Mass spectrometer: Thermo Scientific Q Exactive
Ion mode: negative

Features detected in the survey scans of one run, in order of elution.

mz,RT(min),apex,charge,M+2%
394.332,2.65,4.8e4,-,-
286.912,2.65,4.0e4,-,-
110.024,2.65,3.9e4,-,-
596.525,2.65,3.9e4,-,-
180.041,2.65,3.7e4,-,-
473.384,2.66,3.6e5,1,-
242.176,2.66,2.6e5,-,-
283.080,2.66,2.1e5,1,-
95.025,2.66,2.1e5,-,-
252.884,2.66,1.7e5,-,-
92.021,2.66,1.5e5,-,-
336.327,2.66,1.2e5,-,-
91.957,2.66,9.4e4,-,-
191.107,2.66,9.1e4,-,-
267.054,2.66,8.9e4,-,-
299.259,2.66,8.8e4,-,-
247.170,2.66,8.6e4,-,-
423.074,2.66,6.2e4,-,-
105.046,2.66,5.4e4,-,-
120.020,2.66,5.4e4,-,-
316.057,2.66,4.9e4,-,-
317.054,2.66,4.6e4,-,-
168.037,2.66,4.6e4,-,-
365.118,2.66,4.2e4,-,-
155.108,2.66,3.9e4,-,-
225.062,2.67,4.2e5,-,-
387.097,2.67,3.4e5,-,-
179.035,2.67,3.2e5,-,-
315.058,2.67,2.4e5,-,-
254.882,2.67,2.0e5,-,-
463.095,2.67,1.6e5,-,-
140.919,2.67,1.5e5,-,-
142.917,2.67,1.4e5,-,-
75.962,2.67,8.5e4,-,-
120.016,2.67,8.4e4,-,-
349.055,2.67,7.9e4,-,-
196.025,2.67,7.8e4,-,-
339.326,2.67,6.5e4,-,-
237.044,2.67,6.2e4,-,-
377.039,2.67,6.0e4,-,-
581.049,2.67,5.8e4,-,-
213.015,2.67,5.4e4,-,-
215.119,2.67,4.5e4,-,-
359.084,2.67,4.3e4,-,-
687.130,2.67,4.2e4,-,-
94.951,2.67,4.1e4,-,-
159.066,2.67,4.1e4,-,-
116.921,2.67,3.9e4,-,-
655.068,2.67,3.8e4,-,-
74.990,2.68,3.9e5,-,-
211.134,2.68,2.9e5,-,-
357.014,2.68,1.9e5,-,-
93.001,2.68,1.8e5,-,-
521.082,2.68,1.8e5,-,-
281.106,2.68,1.7e5,-,-
317.072,2.68,1.6e5,-,-
449.042,2.68,1.4e5,-,-
151.006,2.68,1.3e5,-,-
167.020,2.68,1.2e5,-,-
362.189,2.68,1.1e5,-,-
507.084,2.68,1.1e5,-,-
416.022,2.68,1.1e5,-,-
369.051,2.68,9.1e4,-,-
493.032,2.68,8.7e4,-,-
194.046,2.68,8.7e4,-,-
156.001,2.68,7.7e4,-,-
352.213,2.68,6.9e4,-,-
80.893,2.68,6.6e4,-,-
136.026,2.68,6.3e4,-,-
242.038,2.68,5.7e4,-,-
99.926,2.68,5.0e4,-,-
185.082,2.68,4.9e4,-,-
90.994,2.68,4.7e4,-,-
372.816,2.68,4.5e4,-,-
454.170,2.69,2.3e5,1,-
431.032,2.69,1.5e5,1,-
93.019,2.69,1.2e5,-,-
110.958,2.69,1.2e5,-,-
224.165,2.69,1.1e5,-,-
389.094,2.69,1.0e5,-,-
498.273,2.69,9.8e4,-,-
250.981,2.69,9.5e4,-,-
362.172,2.69,7.6e4,-,-
523.079,2.69,7.3e4,-,-
465.258,2.69,7.0e4,-,-
449.339,2.69,6.9e4,-,-
614.544,2.69,6.4e4,-,-
467.244,2.69,6.3e4,-,-
529.447,2.69,5.7e4,-,-
433.978,2.69,5.6e4,-,-
241.039,2.70,3.4e5,-,-
456.169,2.70,3.2e5,1,-
389.076,2.70,2.4e5,1,-
110.976,2.70,2.1e5,-,-
539.251,2.70,2.1e5,-,-
210.931,2.70,2.1e5,-,-
215.015,2.70,1.3e5,-,-
471.254,2.70,1.3e5,-,-
457.225,2.70,1.3e5,-,-
253.144,2.70,1.2e5,-,-
448.328,2.70,1.1e5,-,-
421.333,2.70,1.0e5,-,-
613.541,2.70,9.7e4,-,-
112.015,2.70,9.0e4,-,-
232.979,2.70,7.3e4,-,-
145.040,2.70,7.3e4,-,-
265.075,2.71,3.8e5,-,-
300.026,2.71,3.1e5,-,-
267.090,2.71,2.8e5,-,-
597.368,2.71,1.8e5,-,-
415.306,2.71,1.6e5,-,-
253.075,2.71,1.2e5,-,-
100.933,2.71,1.1e5,-,-
284.420,2.71,1.1e5,-,-
119.034,2.71,4.3e4,-,-
115.920,2.72,4.0e5,-,-
431.337,2.72,2.7e5,-,-
360.047,2.72,2.6e5,-,-
521.170,2.72,1.8e5,-,-
768.528,2.72,1.6e5,1,-
227.022,2.72,1.4e5,-,-
160.061,2.72,1.1e5,-,-
156.103,2.72,5.7e4,-,-
503.321,2.72,5.7e4,-,-
77.453,2.72,4.8e4,-,-
400.306,2.72,3.0e5,1,-
479.126,2.72,2.3e5,-,-
393.030,2.72,2.0e5,-,-
438.230,2.73,3.5e5,-,-
722.598,2.73,3.1e5,-,-
569.336,2.73,1.7e5,-,-
219.175,2.73,1.6e5,-,-
410.199,2.73,1.5e5,-,-
243.053,2.74,3.6e5,-,-
436.245,2.74,2.0e5,-,-
376.251,2.74,1.9e5,-,-
393.027,2.74,1.8e5,-,-
515.430,2.74,1.8e5,-,-
393.525,2.74,1.8e5,-,-
300.080,2.74,1.6e5,-,-
136.991,2.74,8.4e4,-,-
75.145,2.74,7.7e4,-,-
488.403,2.74,6.4e4,-,-
222.923,2.75,3.1e5,-,-
223.135,2.75,3.0e5,-,-
87.045,2.75,2.8e5,-,-
192.049,2.75,1.6e5,-,-
333.091,2.75,1.5e5,-,-
791.550,2.75,1.4e5,-,-
82.497,2.75,4.9e4,-,-
73.029,2.76,4.3e5,-,-
223.134,2.76,4.0e5,1,-
269.248,2.76,3.4e5,-,-
164.035,2.76,2.3e5,-,-
92.050,2.76,7.5e4,-,-
94.083,2.76,5.9e4,-,-
373.260,2.77,3.9e5,-,-
283.111,2.77,3.9e5,-,-
487.400,2.77,3.2e5,-,-
100.737,2.77,2.1e5,-,-
180.030,2.77,1.3e5,-,-
250.002,2.77,1.2e5,-,-
379.262,2.77,1.1e5,-,-
405.312,2.77,1.1e5,-,-
352.213,2.77,6.8e4,-,-
77.934,2.77,5.3e4,-,-
121.014,2.77,4.7e4,-,-
371.281,2.78,3.3e5,1,-
130.944,2.78,2.4e5,-,-
365.023,2.78,1.2e5,-,-
186.077,2.78,1.2e5,-,-
122.976,2.78,1.2e5,-,-
97.450,2.78,9.9e4,-,-
449.257,2.78,5.5e4,-,-
407.256,2.79,3.0e5,-,-
297.243,2.79,2.9e5,-,-
241.217,2.79,1.6e5,-,-
365.469,2.79,1.3e5,-,-
80.940,2.79,5.0e4,-,-
134.865,2.79,4.8e4,-,-
372.275,2.80,3.6e5,1,-
511.219,2.80,2.3e5,-,-
375.024,2.80,1.6e5,-,-
361.477,2.80,6.4e4,-,-
132.082,2.80,5.3e4,-,-
315.058,2.81,3.6e5,-,-
771.504,2.81,3.4e5,1,-
457.186,2.81,2.1e5,-,-
429.194,2.81,1.9e5,-,-
137.986,2.81,1.7e5,-,-
462.351,2.81,1.6e5,-,-
437.304,2.81,1.6e5,-,-
443.223,2.81,1.6e5,-,-
763.520,2.81,1.2e5,-,-
163.076,2.81,1.1e5,-,-
493.123,2.81,9.1e4,-,-
200.119,2.81,9.1e4,-,-
149.060,2.81,7.8e4,-,-
203.082,2.81,4.5e4,-,-
337.215,2.81,4.5e4,-,-
